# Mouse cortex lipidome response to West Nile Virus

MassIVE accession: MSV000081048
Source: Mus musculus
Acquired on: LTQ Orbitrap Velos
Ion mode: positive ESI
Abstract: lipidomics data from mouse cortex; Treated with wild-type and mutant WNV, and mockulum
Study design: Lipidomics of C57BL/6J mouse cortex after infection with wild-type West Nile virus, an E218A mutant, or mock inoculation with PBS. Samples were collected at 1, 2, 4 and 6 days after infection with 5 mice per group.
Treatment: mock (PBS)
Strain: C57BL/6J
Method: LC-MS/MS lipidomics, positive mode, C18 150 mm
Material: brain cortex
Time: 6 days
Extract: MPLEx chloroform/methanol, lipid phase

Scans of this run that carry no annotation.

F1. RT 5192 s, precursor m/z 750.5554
[609.5050, 100]
[750.5646, 96]
[390.2633, 96]
[732.7686, 56]
[707.5037, 44]
[690.3480, 41]
[365.2532, 39]
[364.2677, 38]
[692.2169, 34]
[361.3094, 32]
[652.6169, 32]
[705.8124, 28]
[651.5374, 28]
[715.4369, 27]
[731.9795, 23]
[689.1876, 22]
[665.2781, 19]
[387.1538, 17]
[610.2066, 16]
[656.3740, 12]
[733.8219, 12]
[366.3878, 12]

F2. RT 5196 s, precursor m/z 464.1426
[447.1707, 100]
[446.5434, 61]
[445.4718, 23]
[404.3491, 14]
[164.0185, 8]
[179.9354, 7]
[171.1676, 7]
[405.3185, 7]
[422.7459, 5]
[421.7842, 5]
[429.1480, 5]
[178.0629, 4]
[362.4000, 4]
[319.2182, 4]
[379.0235, 4]
[406.2806, 4]
[427.6545, 4]
[366.1332, 3]
[310.1785, 3]
[418.3404, 3]
[447.9368, 3]
[309.2378, 3]

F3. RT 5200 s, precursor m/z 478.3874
[460.2744, 100]
[461.3897, 38]
[433.3065, 29]
[420.3083, 19]
[417.3120, 16]
[418.3294, 15]
[396.1537, 15]
[393.1899, 14]
[390.2855, 12]
[273.1871, 12]
[436.2792, 11]
[419.4523, 11]
[360.1719, 9]
[403.3000, 8]
[442.4809, 8]
[421.1215, 8]
[292.2698, 8]
[415.1915, 7]
[423.3430, 7]
[372.1213, 6]
[247.1295, 6]
[435.3197, 6]

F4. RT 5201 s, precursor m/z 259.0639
[241.2042, 100]
[217.0291, 46]
[242.0734, 37]
[240.2275, 36]
[213.0645, 33]
[230.2461, 30]
[156.9137, 29]
[177.1704, 27]
[174.9689, 25]
[223.9410, 19]
[215.1722, 18]
[231.0490, 18]
[173.0376, 17]
[159.0378, 16]
[199.0493, 15]
[175.9441, 13]
[165.0392, 12]
[227.0962, 11]
[121.1014, 10]
[149.1950, 10]
[229.0456, 9]
[185.1182, 9]

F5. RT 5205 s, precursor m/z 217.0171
[173.1254, 100]
[199.1128, 71]
[155.0219, 58]
[159.0827, 25]
[175.0128, 25]
[130.0197, 19]
[114.1516, 16]
[161.1331, 11]
[149.1129, 9]
[200.1395, 9]
[188.7778, 8]
[129.1134, 8]
[121.0369, 7]
[175.9901, 5]
[158.1151, 3]
[171.1853, 3]

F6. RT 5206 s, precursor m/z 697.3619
[599.4901, 100]
[680.4172, 29]
[323.2866, 26]
[577.5748, 21]
[311.3157, 19]
[678.7502, 11]
[340.0167, 10]
[639.3153, 9]
[612.1674, 7]
[679.7551, 5]
[637.5192, 4]
[309.1836, 3]
[636.9030, 3]
[455.2002, 3]
[530.2853, 3]

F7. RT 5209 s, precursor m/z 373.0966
[287.0055, 100]
[357.0662, 75]
[273.9753, 46]
[315.0009, 35]
[285.0088, 31]
[228.9009, 20]
[286.0092, 20]
[268.9951, 15]
[297.9763, 10]
[283.2636, 6]
[187.0961, 6]
[104.9923, 6]
[316.0144, 6]
[301.0573, 5]
[266.9926, 5]
[207.9624, 4]
[270.9713, 4]
[284.2654, 4]
[149.0451, 3]

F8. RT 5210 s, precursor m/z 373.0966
[357.1263, 100]
[315.0344, 94]
[337.2650, 43]
[187.1567, 40]
[283.1949, 38]
[355.3603, 22]
[312.9443, 18]
[285.2866, 18]
[299.2020, 18]
[290.9917, 17]
[331.1595, 17]
[313.9242, 17]
[345.2636, 15]
[261.2034, 15]
[264.9820, 15]
[197.0122, 13]
[275.2412, 11]
[245.0960, 10]
[179.1689, 8]
[311.7340, 8]
[191.1480, 8]
[370.1209, 7]

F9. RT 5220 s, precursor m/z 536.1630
[299.0605, 100]
[281.0501, 90]
[149.0444, 70]
[415.0350, 32]
[344.9751, 32]
[359.0269, 16]
[167.0548, 15]
[221.0831, 11]
[341.0165, 9]
[326.9652, 9]
[223.0627, 9]
[225.0422, 7]
[239.0935, 7]
[147.0649, 6]
[417.8576, 5]
[355.0714, 3]

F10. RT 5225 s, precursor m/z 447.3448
[289.0770, 100]
[140.9997, 54]
[307.1598, 25]
[429.3875, 18]
[99.1102, 8]
[431.0056, 4]
[288.0104, 4]
[148.9917, 3]

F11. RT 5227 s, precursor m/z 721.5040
[703.6106, 100]
[661.4220, 52]
[704.5818, 39]
[636.2899, 32]
[639.2859, 31]
[702.7565, 29]
[465.3832, 25]
[647.4642, 25]
[663.5563, 22]
[533.4229, 22]
[606.6556, 22]
[517.7443, 18]
[643.3507, 17]
[637.2435, 15]
[675.8032, 14]
[283.2666, 13]
[580.5803, 13]
[537.4392, 12]
[658.3383, 12]
[618.9880, 12]
[691.6959, 11]
[632.6927, 11]

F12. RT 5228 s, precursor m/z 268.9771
[104.9921, 100]
[186.9948, 28]
[251.1994, 4]
[224.9780, 4]
[109.1010, 3]

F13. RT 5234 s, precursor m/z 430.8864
[320.9071, 100]
[318.8971, 48]
[343.0190, 12]
[208.8837, 10]
[311.3679, 5]
[210.9945, 5]
[341.0911, 4]
[342.0219, 3]

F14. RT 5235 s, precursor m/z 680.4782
[662.6200, 100]
[624.3796, 46]
[595.0490, 26]
[663.5924, 25]
[619.9631, 23]
[620.6309, 16]
[622.3593, 16]
[671.7414, 11]
[623.2792, 11]
[595.7192, 10]
[468.4295, 9]
[636.3187, 8]
[637.6071, 8]
[428.8272, 7]
[615.0330, 6]
[580.5120, 6]
[348.0070, 5]
[576.6907, 5]
[577.3259, 5]
[529.2899, 5]
[506.2279, 5]
[366.1119, 5]

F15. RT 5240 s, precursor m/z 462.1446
[445.1869, 100]
[444.3961, 47]
[402.3013, 19]
[443.4758, 15]
[177.9838, 10]
[405.3461, 8]
[401.3759, 7]
[377.1678, 6]
[138.8464, 4]
[386.1967, 4]
[222.1151, 4]
[161.9778, 4]
[313.7575, 4]
[419.4726, 4]
[141.0462, 3]
[136.9269, 3]
[363.0013, 3]

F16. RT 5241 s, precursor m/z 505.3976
[487.3599, 100]
[445.2672, 37]
[488.1435, 29]
[417.3490, 27]
[431.1551, 14]
[469.3287, 12]
[477.9170, 11]
[333.1047, 11]
[423.1702, 10]
[461.3146, 8]
[349.2256, 7]
[341.0374, 7]
[457.2785, 7]
[331.2711, 7]
[277.1413, 7]
[449.4198, 6]
[470.2237, 6]
[429.4774, 6]
[373.4102, 6]
[447.2025, 6]
[420.2583, 6]
[371.1557, 6]

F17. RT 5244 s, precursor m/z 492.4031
[447.3142, 100]
[474.3419, 33]
[475.3726, 12]
[270.2481, 11]
[434.2817, 11]
[432.4180, 11]
[407.1785, 9]
[410.1384, 8]
[433.3676, 7]
[404.2976, 6]
[405.2772, 5]
[418.2010, 4]
[483.9506, 4]
[457.4559, 4]
[408.3036, 3]
[448.2331, 3]
[360.2958, 3]
[307.1965, 3]

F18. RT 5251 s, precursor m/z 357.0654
[287.0058, 100]
[357.0662, 86]
[285.0087, 29]
[286.0089, 23]
[268.9955, 15]
[266.9978, 5]
[270.9746, 5]
[341.0353, 4]
[267.9977, 3]

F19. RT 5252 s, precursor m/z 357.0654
[268.9572, 100]
[266.9885, 20]
[267.9014, 16]
[341.0981, 8]
[286.9207, 5]

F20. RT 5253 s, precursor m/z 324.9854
[265.8988, 100]
[267.0314, 23]
[308.2604, 12]
[283.0089, 7]
[238.1172, 6]
[254.0007, 6]
[231.2005, 3]
[189.1912, 3]
[156.0321, 3]

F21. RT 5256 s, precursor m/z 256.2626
[238.1510, 100]
[239.2127, 70]
[214.1106, 42]
[198.0841, 15]
[196.2086, 15]
[197.1682, 13]
[182.1268, 13]
[208.1335, 8]
[192.0683, 7]
[199.0938, 6]
[81.0656, 6]
[135.1758, 6]
[212.2549, 6]
[177.1677, 5]
[220.2783, 5]
[210.0918, 5]
[87.9834, 4]
[142.1676, 4]
[221.2461, 4]
[168.1609, 4]
[172.2148, 4]
[140.0864, 4]

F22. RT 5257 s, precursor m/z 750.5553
[609.5613, 100]
[390.2573, 100]
[732.6023, 77]
[707.5673, 62]
[652.6132, 43]
[364.3583, 38]
[365.3067, 34]
[705.7628, 26]
[714.6134, 25]
[692.0574, 25]
[665.1050, 24]
[690.4790, 22]
[387.2814, 22]
[361.3327, 20]
[366.3381, 18]
[663.3962, 18]
[692.8142, 18]
[385.3077, 16]
[386.2221, 15]
[668.9531, 13]
[311.1913, 11]
[646.1964, 10]

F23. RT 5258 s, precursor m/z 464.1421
[447.1442, 100]
[446.3809, 27]
[445.3914, 21]
[404.2621, 11]
[405.4973, 8]
[379.2234, 7]
[420.2602, 7]
[419.0640, 6]
[376.3617, 6]
[178.9890, 4]
[179.9945, 4]
[358.0545, 4]
[171.1640, 3]
[434.3417, 3]

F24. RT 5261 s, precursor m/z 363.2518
[247.0636, 100]
[345.2813, 38]
[99.1233, 37]
[148.9919, 20]
[265.0720, 19]
[303.0955, 16]
[346.2610, 11]
[307.2539, 11]
[278.0769, 8]
[319.1243, 7]
[257.2464, 6]
[305.0615, 6]
[209.0334, 6]
[277.2433, 6]
[233.1913, 5]
[321.1604, 4]
[281.0670, 4]
[245.9469, 4]
[317.2682, 4]
[301.2729, 3]
[261.1901, 3]
[327.1551, 3]

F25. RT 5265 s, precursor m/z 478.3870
[460.3242, 100]
[461.2579, 58]
[418.0110, 33]
[420.4048, 18]
[443.3463, 14]
[433.4521, 14]
[392.9412, 13]
[390.2708, 12]
[256.1335, 12]
[302.1175, 12]
[123.0920, 11]
[335.2173, 11]
[391.1527, 10]
[403.3285, 9]
[416.3973, 8]
[396.1180, 7]
[315.1571, 7]
[219.1942, 7]
[328.2971, 6]
[444.2484, 6]
[379.2130, 6]
[283.3528, 6]

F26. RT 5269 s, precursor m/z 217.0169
[199.1737, 100]
[155.1309, 69]
[157.0775, 53]
[175.0898, 19]
[173.0865, 19]
[129.0433, 17]
[101.1017, 14]
[147.0779, 8]
[161.1165, 7]
[128.1091, 6]
[143.1542, 6]
[158.1044, 5]
[176.1967, 4]
[200.1949, 4]

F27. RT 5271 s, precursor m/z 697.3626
[599.5106, 100]
[323.3251, 38]
[311.2919, 34]
[577.5377, 27]
[679.7906, 16]
[637.2235, 14]
[680.4921, 13]
[678.8070, 11]
[652.8558, 7]
[639.2446, 7]
[305.3281, 6]
[615.4529, 6]
[340.0759, 5]
[481.4222, 5]
[312.1511, 5]
[623.3870, 5]
[612.0150, 4]
[551.6935, 4]
[670.0141, 4]
[465.3653, 4]
[335.3550, 4]
[654.0559, 4]

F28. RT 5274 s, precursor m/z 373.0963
[287.0055, 100]
[357.0663, 77]
[273.9754, 27]
[315.0012, 25]
[285.0085, 21]
[286.0081, 16]
[228.9007, 13]
[268.9948, 12]
[316.0117, 7]
[104.9919, 7]
[187.0954, 6]
[297.9763, 5]
[283.0406, 5]
[301.0582, 4]
[149.0438, 4]
[266.9971, 4]
[207.9685, 3]

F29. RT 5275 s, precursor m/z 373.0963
[356.9889, 100]
[314.8585, 20]
[283.2779, 7]
[291.0329, 6]
[187.0652, 6]
[355.2715, 5]

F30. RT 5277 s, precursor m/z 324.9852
[324.9855, 100]
[265.9877, 43]
[265.0040, 17]
[223.9771, 15]
[222.9760, 6]
[221.9915, 2]
[233.1643, 1]
[247.9709, 1]
[142.9378, 1]

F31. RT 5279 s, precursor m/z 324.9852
[265.0780, 100]
[307.1494, 94]
[264.2046, 40]
[306.2380, 40]
[266.0779, 36]
[237.0781, 33]
[268.2935, 21]
[308.2498, 21]
[289.1407, 19]
[161.1982, 18]
[212.2310, 15]
[267.1592, 14]
[233.0811, 14]
[279.1606, 12]
[316.2257, 12]
[251.8514, 12]
[282.0930, 11]
[165.1102, 10]
[295.0868, 10]
[179.0602, 10]
[293.2609, 9]
[219.2657, 9]

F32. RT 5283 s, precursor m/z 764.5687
[623.5060, 100]
[747.6974, 6]
[746.8768, 6]
[579.6085, 5]
[679.2844, 5]
[706.6652, 4]
[665.6282, 4]
[658.7689, 3]
[704.6464, 3]

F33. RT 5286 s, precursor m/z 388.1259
[370.1392, 100]
[291.1669, 25]
[303.1386, 24]
[254.0896, 20]
[330.0725, 19]
[213.9836, 18]
[361.1925, 17]
[326.8476, 17]
[329.1499, 16]
[312.1346, 16]
[267.0876, 14]
[220.0773, 14]
[355.9467, 13]
[343.9612, 13]
[300.2566, 11]
[319.7850, 11]
[239.1679, 11]
[331.2071, 10]
[240.2034, 10]
[287.2491, 8]
[227.0605, 8]
[272.1079, 7]

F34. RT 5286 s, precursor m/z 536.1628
[299.0606, 100]
[281.0502, 85]
[415.0352, 56]
[149.0444, 52]
[344.9747, 14]
[359.0276, 14]
[221.0833, 12]
[223.0621, 10]
[341.0164, 10]
[167.0551, 9]
[503.1078, 6]
[239.0931, 5]
[476.8684, 5]
[326.9641, 4]
[147.0652, 4]
[417.8526, 3]

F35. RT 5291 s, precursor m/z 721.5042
[703.4977, 100]
[661.5187, 92]
[623.4708, 86]
[663.2261, 75]
[660.8292, 73]
[580.4721, 45]
[636.4891, 43]
[639.4983, 39]
[521.4011, 35]
[437.3484, 32]
[595.4487, 31]
[633.4539, 31]
[635.6028, 30]
[675.5853, 29]
[559.2562, 27]
[647.4193, 24]
[676.9008, 24]
[184.0157, 22]
[618.8773, 22]
[466.4302, 21]
[686.9159, 21]
[292.9927, 19]

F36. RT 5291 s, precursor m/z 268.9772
[104.9921, 100]
[186.9946, 10]
[224.9776, 4]
[95.0854, 4]
[109.1009, 4]
[123.1162, 3]

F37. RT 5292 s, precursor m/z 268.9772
[186.9249, 100]
[251.1295, 38]
[233.1778, 15]
[123.0456, 7]
[211.0906, 7]
[209.1525, 7]
[155.0954, 6]
[223.1054, 5]
[250.2446, 4]
[252.1642, 4]
[105.0889, 4]
[181.0179, 4]
[109.1312, 4]
[227.0791, 3]
[135.1432, 3]

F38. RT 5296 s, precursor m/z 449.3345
[431.3135, 100]
[389.2387, 63]
[391.1162, 54]
[432.3035, 43]
[290.1470, 39]
[291.0837, 34]
[433.2452, 34]
[141.1219, 28]
[142.0372, 24]
[361.3215, 23]
[309.2423, 21]
[405.3411, 15]
[407.1100, 15]
[375.2875, 11]
[414.4852, 11]
[363.9889, 10]
[395.3639, 9]
[245.1578, 8]
[419.2636, 8]
[310.0859, 8]
[413.3805, 8]
[289.1280, 7]

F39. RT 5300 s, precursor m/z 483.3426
[465.2763, 100]
[466.4067, 52]
[423.1880, 51]
[343.1825, 32]
[409.2462, 24]
[398.2067, 24]
[395.1786, 22]
[329.1590, 22]
[351.1199, 22]
[401.2608, 21]
[353.1553, 20]
[425.2769, 20]
[325.0026, 20]
[309.1375, 20]
[369.1757, 18]
[311.1154, 16]
[295.0236, 15]
[301.1858, 13]
[283.2725, 12]
[357.1154, 11]
[365.1473, 11]
[237.1830, 11]

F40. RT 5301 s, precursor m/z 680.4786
[662.4614, 100]
[663.4357, 67]
[624.4478, 47]
[644.5994, 18]
[311.2332, 17]
[620.4532, 17]
[595.2344, 16]
[598.9028, 11]
[550.4315, 10]
[423.1805, 9]
[634.8283, 8]
[605.4972, 7]
[534.4115, 7]
[636.3930, 6]
[312.0889, 6]
[606.4934, 6]
[545.4913, 5]
[619.5144, 5]
[548.4271, 5]
[652.0676, 5]
[474.4083, 5]
[560.1977, 5]

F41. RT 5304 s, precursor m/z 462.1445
[445.2465, 100]
[178.0354, 16]
[402.2542, 13]
[377.2417, 10]
[162.0246, 7]
[404.2814, 6]
[303.1690, 6]
[308.1992, 5]
[401.3729, 5]
[419.2822, 4]
[430.1912, 4]
[137.1296, 4]
[434.4708, 4]
[141.1171, 3]
[427.2664, 3]
[322.2165, 3]
[246.1490, 3]
[319.3456, 3]
[403.4864, 3]
[420.2582, 3]
[374.3843, 3]

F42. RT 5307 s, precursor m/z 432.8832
[320.8795, 100]
[322.8691, 75]
[318.9527, 12]
[210.8880, 10]
[415.3245, 9]
[208.9452, 8]
[268.9765, 6]

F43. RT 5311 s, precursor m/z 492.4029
[447.3474, 100]
[474.3280, 34]
[270.2233, 18]
[475.3859, 17]
[432.3093, 13]
[483.8203, 12]
[446.4682, 9]
[411.1616, 7]
[433.4759, 6]
[407.1437, 6]
[448.3177, 5]
[456.4636, 4]
[457.3363, 4]
[408.0965, 4]
[175.0180, 4]
[435.3642, 4]
[455.5161, 3]
[388.3217, 3]
[385.8682, 3]
[123.0585, 3]
[434.3958, 3]

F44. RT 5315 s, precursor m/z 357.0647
[287.0057, 100]
[357.0661, 85]
[285.0086, 28]
[286.0089, 22]
[268.9952, 15]
[270.9743, 5]
[266.9977, 4]
[341.0347, 4]

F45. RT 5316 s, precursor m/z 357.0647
[268.9798, 100]
[266.9650, 20]
[268.0145, 20]
[341.1211, 4]
[287.0058, 4]
[255.1505, 3]

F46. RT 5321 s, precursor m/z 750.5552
[390.3324, 100]
[609.5200, 99]
[732.6661, 84]
[707.4403, 56]
[665.1018, 55]
[733.5562, 51]
[364.2787, 45]
[689.7532, 35]
[690.4901, 35]
[652.6428, 32]
[692.8979, 26]
[731.9697, 25]
[645.8936, 21]
[365.3634, 18]
[386.3968, 18]
[579.9366, 17]
[387.2260, 15]
[692.0454, 14]
[644.2416, 12]
[715.5659, 12]
[361.2979, 12]
[676.5162, 12]

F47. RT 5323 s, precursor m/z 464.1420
[447.0881, 100]
[445.3736, 20]
[446.2522, 18]
[404.2429, 7]
[379.0974, 6]
[405.1722, 5]
[171.1309, 5]
[180.0338, 5]
[335.3196, 4]
[419.2046, 3]
[406.2105, 3]
[139.0067, 3]
[391.2140, 3]

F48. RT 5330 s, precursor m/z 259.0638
[241.1034, 100]
[199.1660, 58]
[157.0477, 35]
[217.1132, 33]
[213.1460, 31]
[241.9453, 30]
[231.2376, 26]
[200.9691, 19]
[185.1913, 18]
[214.1395, 18]
[205.0695, 18]
[200.1102, 15]
[173.1799, 11]
[144.0356, 11]
[179.0673, 11]
[198.0881, 11]
[183.9643, 9]
[155.1834, 8]
[188.0302, 8]
[112.1174, 7]
[218.0923, 7]
[230.2828, 7]

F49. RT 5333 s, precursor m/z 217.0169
[199.1364, 100]
[173.0191, 82]
[147.0836, 57]
[155.0999, 52]
[157.0900, 44]
[175.0802, 23]
[109.0601, 19]
[171.1293, 17]
[157.9775, 15]
[152.9432, 10]
[161.0885, 9]
[182.1971, 6]
[173.9583, 5]
[103.1169, 5]
[114.0286, 3]

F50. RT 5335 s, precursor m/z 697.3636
[599.4857, 100]
[680.4612, 33]
[311.2246, 31]
[323.3377, 21]
[577.4839, 18]
[679.5385, 14]
[639.2878, 10]
[612.2711, 9]
[340.0034, 8]
[678.7061, 7]
[637.5687, 7]
[623.6434, 7]
[636.8531, 6]
[687.9385, 6]
[312.3412, 5]
[471.3748, 4]
[660.4628, 4]
[654.5624, 3]
[629.1467, 3]
[269.0815, 3]
[565.2593, 3]

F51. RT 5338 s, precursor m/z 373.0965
[287.0056, 100]
[357.0661, 73]
[315.0013, 27]
[273.9747, 26]
[285.0085, 22]
[286.0089, 15]
[228.9007, 14]
[268.9955, 11]
[297.9755, 5]
[283.0460, 4]
[187.0955, 4]
[301.0560, 4]
[104.9920, 4]
[149.0444, 4]
[270.9754, 4]
[316.0154, 3]

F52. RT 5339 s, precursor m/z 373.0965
[357.0999, 100]
[314.9581, 50]
[291.0020, 31]
[187.1854, 29]
[283.2466, 20]
[197.0388, 14]
[337.2818, 10]
[354.2785, 9]
[331.1542, 8]
[204.8887, 7]
[307.1875, 5]
[228.0244, 5]
[233.0355, 5]
[312.9592, 4]
[169.1785, 4]
[255.1618, 4]
[247.2152, 4]
[226.8507, 3]

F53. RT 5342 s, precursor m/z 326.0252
[266.9888, 100]
[266.0048, 42]
[224.9780, 39]
[223.9775, 4]

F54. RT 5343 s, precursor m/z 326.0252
[266.0481, 100]
[267.0304, 36]
[308.2031, 30]
[307.2826, 16]
[309.1238, 13]
[128.0652, 7]
[268.2506, 6]
[237.1974, 6]
[244.0515, 6]
[166.1430, 5]
[252.2830, 5]
[155.1416, 5]
[193.1495, 4]
[238.2801, 4]
[167.0147, 4]
[290.3561, 3]
[294.0087, 3]

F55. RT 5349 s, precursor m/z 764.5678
[623.5419, 100]
[746.5742, 11]
[706.9016, 6]
[747.6072, 6]
[184.0453, 5]
[679.3883, 4]
[624.4968, 3]

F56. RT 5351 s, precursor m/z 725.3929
[627.5885, 100]
[351.3775, 21]
[708.4514, 17]
[707.4984, 14]
[605.6192, 11]
[681.5063, 10]
[706.7452, 10]
[626.5965, 8]
[640.1570, 7]
[339.9662, 6]
[664.9199, 6]
[637.7369, 6]
[365.3059, 5]
[364.3329, 5]
[643.4791, 4]
[682.5958, 4]
[667.3267, 4]
[689.1481, 4]
[666.6327, 3]

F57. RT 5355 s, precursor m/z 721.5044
[661.5094, 100]
[703.4830, 86]
[704.6329, 83]
[702.6958, 57]
[623.4631, 55]
[636.2604, 53]
[639.2247, 51]
[580.6072, 37]
[685.8243, 37]
[437.3104, 35]
[507.4257, 34]
[397.2881, 33]
[660.3085, 26]
[663.1409, 26]
[607.4521, 25]
[595.4297, 25]
[606.5197, 25]
[533.4228, 24]
[686.6678, 23]
[645.2209, 21]
[632.4939, 21]
[633.5422, 20]

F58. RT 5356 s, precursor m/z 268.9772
[104.9921, 100]
[268.9812, 10]
[224.9782, 6]
[186.9946, 4]
[95.0854, 4]
[109.1009, 4]

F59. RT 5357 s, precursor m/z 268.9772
[186.9069, 100]
[251.2012, 36]
[233.1913, 16]
[252.2260, 8]
[210.9485, 8]
[250.2690, 7]
[227.1031, 6]
[105.0293, 6]
[209.2217, 6]
[241.0481, 4]
[223.2316, 4]
[127.1074, 3]

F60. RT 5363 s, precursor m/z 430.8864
[320.8498, 100]
[318.8639, 44]
[343.0123, 23]
[208.8767, 9]
[342.0755, 7]
[210.9340, 4]
[311.3116, 4]
[341.0859, 4]

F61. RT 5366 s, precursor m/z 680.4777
[662.5101, 100]
[624.3685, 79]
[663.5819, 56]
[595.3690, 19]
[623.3929, 19]
[442.2367, 15]
[437.2005, 14]
[594.5436, 14]
[532.3896, 14]
[620.0605, 12]
[637.5800, 11]
[622.6373, 10]
[430.3597, 10]
[566.3539, 10]
[423.3090, 9]
[508.5717, 9]
[537.3583, 9]
[603.2841, 9]
[597.7687, 8]
[252.2798, 8]
[461.2873, 8]
[480.4579, 8]

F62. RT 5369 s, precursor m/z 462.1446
[445.1133, 100]
[444.4795, 14]
[443.3304, 7]
[178.0195, 6]
[426.3129, 5]
[377.0482, 5]
[402.1831, 5]
[329.2708, 5]
[136.9350, 4]
[417.2400, 3]

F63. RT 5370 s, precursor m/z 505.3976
[487.3375, 100]
[445.2535, 23]
[488.2774, 15]
[496.9899, 14]
[459.4270, 11]
[469.4809, 10]
[423.0691, 10]
[431.0842, 10]
[417.2889, 10]
[443.2618, 9]
[375.4005, 9]
[463.3269, 9]
[447.1775, 8]
[285.0646, 8]
[403.4931, 8]
[420.9416, 7]
[197.0753, 7]
[478.5198, 7]
[419.2130, 7]
[446.4799, 6]
[477.2503, 6]
[311.2926, 6]
